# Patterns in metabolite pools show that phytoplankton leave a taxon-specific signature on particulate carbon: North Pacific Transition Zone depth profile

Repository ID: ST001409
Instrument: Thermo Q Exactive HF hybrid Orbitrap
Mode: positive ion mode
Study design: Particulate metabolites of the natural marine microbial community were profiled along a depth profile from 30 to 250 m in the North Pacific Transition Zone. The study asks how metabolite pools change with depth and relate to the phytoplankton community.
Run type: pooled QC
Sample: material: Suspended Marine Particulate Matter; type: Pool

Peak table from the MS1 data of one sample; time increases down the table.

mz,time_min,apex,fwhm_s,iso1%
152.047,8.94,7.4e4,60,-
245.150,8.94,4.4e4,49,-
256.166,8.94,3.5e4,38,-
283.165,8.94,3.4e4,7,-
134.081,8.95,8.2e4,29,-
195.121,8.95,7.4e4,103,-
224.095,8.95,6.1e4,14,-
180.113,8.95,5.2e4,56,-
313.000,8.95,4.4e4,15,-
148.039,8.95,3.5e4,32,-
222.112,8.97,2.5e5,92,-
123.021,8.97,7.3e4,14,-
155.582,8.97,5.5e4,10,-
309.041,8.97,5.3e4,15,-
114.055,8.97,4.3e4,20,-
357.098,8.97,3.8e4,13,-
284.295,8.97,3.7e4,41,-
165.077,8.97,3.5e4,14,-
226.180,8.97,3.4e4,8,-
131.118,8.98,2.1e5,58,-
154.584,8.98,5.4e4,15,-
143.067,8.98,4.9e4,18,-
163.087,8.98,3.4e4,32,-
68.050,8.98,3.0e4,10,-
108.056,8.98,3.0e4,11,-
192.062,9.00,1.8e5,33,-
223.977,9.00,1.5e5,122,-
180.044,9.00,1.5e5,39,-
137.071,9.00,1.2e5,18,-
204.160,9.00,4.9e4,17,-
227.487,9.00,4.7e4,11,-
445.165,9.00,4.7e4,14,-
138.028,9.00,4.5e4,44,-
170.129,9.00,4.2e4,48,-
129.139,9.00,4.0e4,35,-
137.107,9.00,3.9e4,43,-
194.093,9.00,3.4e4,20,-
327.159,9.01,2.3e5,14,-
444.270,9.01,1.6e5,18,-
251.991,9.01,1.4e5,124,-
285.030,9.01,7.1e4,24,-
244.118,9.01,4.8e4,33,-
104.107,9.01,4.4e4,100,-
166.050,9.01,4.4e4,31,-
158.096,9.01,3.7e4,6,-
105.045,9.01,3.6e4,16,-
110.084,9.03,2.5e5,15,-
427.104,9.03,7.8e4,9,-
153.033,9.03,6.2e4,34,-
117.068,9.03,5.4e4,13,-
279.019,9.03,3.9e4,35,-
122.060,9.03,3.7e4,8,-
100.059,9.03,3.7e4,39,-
372.088,9.03,3.2e4,6,-
169.072,9.03,3.2e4,5,-
126.041,9.03,3.1e4,13,-
334.202,9.04,7.0e4,14,-
135.102,9.04,3.5e4,29,-
425.178,9.04,3.2e4,8,-
157.082,9.04,3.1e4,5,-
89.035,9.06,5.1e4,76,-
385.197,9.06,4.2e4,40,-
373.094,9.07,2.2e5,12,-
76.103,9.07,9.2e4,14,-
120.096,9.07,4.4e4,6,-
160.133,9.07,4.2e4,14,-
231.134,9.09,2.4e5,125,-
146.081,9.09,2.1e5,35,-
100.076,9.09,1.5e5,61,-
196.097,9.09,1.4e5,18,-
146.117,9.09,1.3e5,19,-
339.345,9.09,9.9e4,112,-
164.082,9.09,7.1e4,20,-
328.624,9.09,6.5e4,22,-
183.161,9.09,5.3e4,75,-
210.113,9.09,4.5e4,34,-
288.203,9.09,4.1e4,26,-
130.106,9.09,3.6e4,31,-
211.144,9.09,3.1e4,18,-
211.299,9.10,6.5e4,7,-
212.896,9.10,6.0e4,7,-
181.108,9.10,5.5e4,55,-
434.168,9.10,4.6e4,12,-
258.190,9.10,4.2e4,10,-
241.004,9.10,3.7e4,59,-
163.030,9.10,3.6e4,26,-
95.049,9.10,3.5e4,25,-
150.091,9.10,3.4e4,11,-
215.043,9.12,5.3e4,13,-
256.263,9.12,3.8e4,47,-
182.118,9.12,3.4e4,21,-
227.484,9.12,3.3e4,8,-
113.035,9.13,4.4e4,33,-
240.023,9.15,3.8e4,21,-
295.117,9.15,3.6e4,15,-
117.102,9.15,3.2e4,27,-
257.186,9.16,2.2e5,17,-
124.112,9.16,4.6e4,70,-
229.118,9.16,4.5e4,29,-
422.184,9.16,3.7e4,24,-
